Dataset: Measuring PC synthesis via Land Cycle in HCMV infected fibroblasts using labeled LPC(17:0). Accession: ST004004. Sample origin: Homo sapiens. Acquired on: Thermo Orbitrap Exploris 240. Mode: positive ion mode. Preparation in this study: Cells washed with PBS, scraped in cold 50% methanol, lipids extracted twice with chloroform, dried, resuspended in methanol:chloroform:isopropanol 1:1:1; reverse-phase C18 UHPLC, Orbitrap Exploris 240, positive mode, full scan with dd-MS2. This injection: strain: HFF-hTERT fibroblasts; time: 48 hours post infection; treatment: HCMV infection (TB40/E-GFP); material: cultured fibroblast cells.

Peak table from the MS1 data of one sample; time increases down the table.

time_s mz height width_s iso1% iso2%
711 695.5730 1.2e6 4 59 15
712 774.7113 1.7e6 4 59 15
713 932.8624 3.4e6 7 62 21
713 853.7241 1.2e6 7 67 18
713 922.7841 1.0e6 6 65 22
714 848.7688 5.6e6 7 56 17
714 918.8471 8.1e5 7 69 -
715 810.7535 1.5e6 5 56 16
715 894.8470 9.6e5 5 74 22
716 716.6333 4.7e6 5 61 15
716 800.7269 3.3e6 5 64 18
716 721.5887 2.4e6 5 61 13
717 666.6180 3.6e6 4 45 11
717 671.5733 3.1e6 5 47 11
717 750.7113 2.6e6 5 56 15
719 958.8785 5.6e6 8 70 22
719 944.8629 1.3e6 7 63 -
720 874.7844 9.2e6 7 62 19
721 836.7688 3.4e6 7 52 16
721 879.7398 2.2e6 7 62 17
721 920.8624 2.0e6 7 66 23
722 924.7997 9.9e5 7 55 22
723 774.5999 1.5e6 3 - -
723 760.5842 9.9e5 3 55 -
723 788.6156 7.8e5 6 - -
724 654.6179 1.4e6 4 52 10
724 716.6334 8.2e5 5 54 14
725 659.5732 2.4e6 5 49 14
725 738.7116 1.2e6 5 48 14
726 900.7999 1.0e7 7 61 21
726 984.8941 4.9e6 8 67 24
726 905.7552 2.3e6 7 65 19
726 862.7844 3.8e6 8 58 21
726 946.8785 2.0e6 7 66 25
726 970.8783 1.2e6 7 64 -
727 908.8625 2.8e6 5 63 21
727 867.7397 8.8e5 7 66 20
728 824.7691 4.7e6 5 59 15
728 829.7245 9.6e5 5 66 20
731 912.7997 8.8e5 7 61 -
731 776.7269 1.9e6 6 58 14
731 697.5887 1.4e6 5 53 16
732 692.6333 1.8e6 6 56 14
732 888.8000 1.8e6 8 63 18
732 972.8942 9.1e5 7 - -
733 850.7844 1.5e7 5 62 17
733 934.8781 7.2e6 5 65 24
733 855.7397 2.8e6 5 57 17
733 920.8625 1.6e6 5 58 -
733 892.8313 9.9e5 5 75 23
734 647.5732 4.9e6 5 46 11
734 726.7116 2.1e6 5 51 14
734 1272.1583 1.7e6 4 101 43
734 642.6179 1.4e6 4 43 12
734 1267.2027 1.2e6 3 95 47
734 924.7998 9.7e5 4 53 -
735 718.6490 1.4e6 6 58 16
735 802.7424 8.6e5 4 54 -
738 876.7999 2.4e7 6 60 20
738 960.8940 8.9e6 7 70 24
738 881.7552 3.2e6 7 55 19
738 946.8783 2.2e6 6 68 -
738 918.8467 1.2e6 6 61 -
739 369.3515 2.3e7 6 30 4
739 1319.2343 8.7e6 4 99 52
739 1324.1895 4.5e6 5 97 52
739 689.5625 8.6e5 7 47 11
739 950.8156 7.6e5 5 50 -
740 668.6335 1.9e7 4 51 13
740 673.5885 1.1e7 6 53 13
740 752.7268 7.6e6 6 52 16
740 738.7115 1.5e6 5 46 12
740 710.6802 1.2e6 5 55 14
740 838.7843 7.4e6 5 52 18
741 922.8780 2.8e6 5 67 21
741 843.7396 9.1e5 5 57 19
742 926.8152 1.7e6 7 59 20
744 902.8155 1.5e7 7 66 19
744 986.9097 6.4e6 7 78 26
744 907.7708 3.0e6 7 61 20
744 972.8940 1.5e6 7 72 -
744 944.8627 8.2e5 7 73 -
744 744.6646 8.1e5 4 45 13
745 869.8312 8.5e5 5 50 18
745 864.8000 1.3e7 6 62 20
745 948.8941 6.3e6 5 70 22
745 869.7553 2.6e6 6 61 23
745 934.8781 1.4e6 6 67 -
745 906.8466 7.8e5 5 76 24
746 778.7425 1.7e6 6 51 14
746 699.6043 1.7e6 6 58 14
747 694.6490 2.7e6 6 53 11
749 369.3515 8.8e6 5 27 4
749 656.6335 1.9e6 4 53 13
749 661.5889 5.5e6 5 52 13
749 740.7272 2.5e6 5 59 18
749 1300.1896 1.7e6 4 106 62
749 1295.2342 1.2e6 4 100 48
750 890.8155 8.2e6 6 66 22
750 974.9097 4.1e6 7 81 28
751 895.7710 1.5e6 7 69 -
751 914.8154 9.0e5 7 67 -
751 895.8480 8.5e5 7 55 22
753 852.8000 1.3e7 4 61 19
753 894.8468 9.1e5 4 - -
754 936.8936 7.9e6 4 70 23
754 857.7553 2.8e6 5 56 19
754 922.8781 1.7e6 4 65 21
754 687.6043 1.2e6 5 44 13
754 928.8311 1.2e6 16 64 -
756 720.6647 1.9e6 5 53 14
756 804.7583 1.4e6 5 57 20
756 725.6200 1.2e6 5 63 14
758 916.8311 1.0e6 11 65 -
758 883.8468 1.0e6 5 64 19
758 878.8157 1.8e7 5 66 20
758 962.9097 1.1e7 5 71 25
758 883.7710 4.0e6 5 64 21
758 948.8943 2.2e6 5 65 -
758 920.8625 1.3e6 5 70 -
758 899.7450 8.3e5 5 62 24
763 909.7866 1.8e6 6 59 22
763 904.8313 8.3e6 6 65 21
763 988.9255 4.3e6 6 72 25
763 675.6044 3.7e6 5 47 11
763 369.3515 3.4e6 8 26 4
763 754.7427 1.5e6 5 56 16
763 670.6493 9.6e5 5 54 15
763 974.9098 9.0e5 7 73 -
765 866.8157 9.6e6 5 60 19
766 950.9098 4.5e6 5 72 25
766 871.7711 2.0e6 5 60 -
766 936.8939 9.8e5 6 66 32
767 780.7583 1.8e6 5 61 19
768 701.6200 2.9e6 5 44 12
768 696.6647 2.2e6 5 54 15
768 930.8468 1.3e6 12 70 18
770 892.8314 5.8e6 6 66 18
770 897.7869 1.4e6 5 - -
771 976.9255 3.2e6 6 72 25
774 918.8469 1.4e6 7 64 22
774 1002.9411 1.1e6 7 75 23
777 885.7868 1.2e6 4 56 20
778 880.8315 4.7e6 5 61 20
778 964.9255 3.4e6 5 63 23
778 950.9101 8.1e5 6 60 21
782 906.8470 3.0e6 5 66 22
783 990.9412 2.2e6 6 70 25
783 748.6958 1.4e6 5 58 19
783 832.7896 1.1e6 5 67 18
783 753.6512 7.9e5 5 65 15
786 932.8625 1.3e6 7 64 19
786 1016.9568 8.3e5 7 76 29
789 922.9147 9.8e5 5 70 23
789 838.8211 8.6e5 5 60 19
790 894.8471 1.1e6 5 62 20
790 978.9412 7.6e5 5 72 24
795 729.6515 1.1e6 4 51 12
795 808.7897 9.0e5 5 55 19
795 724.6962 8.9e5 4 55 15
795 369.3516 7.7e5 6 29 -
801 908.8627 1.4e6 4 63 19
801 992.9568 8.8e5 4 74 21
809 776.7271 9.8e5 5 60 19
809 960.8944 7.5e5 9 80 -
821 836.8206 2.1e6 5 65 20
821 369.3515 1.6e6 5 31 4
822 752.7271 2.4e6 5 55 15
822 757.6824 2.2e6 5 57 16
846 780.7583 1.3e6 5 57 16
846 864.8518 1.1e6 6 59 24
846 369.3515 8.2e5 5 29 -
847 785.7137 1.1e6 5 58 15
967 209.1172 8.5e5 23 14 -
968 358.2012 1.5e6 651 22 -
968 376.2118 1.3e6 631 - -
968 257.2668 1.3e6 806 - -
968 436.2693 1.1e6 628 26 -
968 285.2980 9.8e5 821 - -
968 418.2588 8.2e5 486 28 -
1041 399.1778 2.5e6 498 - -
1042 441.2247 1.4e6 492 - -
1056 489.2246 8.4e5 482 - -
1062 492.4046 2.5e6 618 - -
1070 394.2224 1.5e6 576 - -
1073 493.4080 7.5e5 573 - -
1083 209.1172 7.5e5 14 - -
1226 209.1172 7.9e5 183 - -
1282 413.2662 9.6e5 586 - -
1376 513.8428 1.3e6 3 - -
1621 256.2633 1.4e7 21 17 1
1634 284.2946 1.5e7 16 20 2
1646 414.2695 1.1e6 13 - -
1648 413.2662 4.2e6 13 - -
1650 391.2843 8.9e6 13 26 3
1650 492.4046 5.9e6 13 32 5
1650 478.3890 9.9e5 14 32 -
1653 338.3417 3.4e6 10 24 3
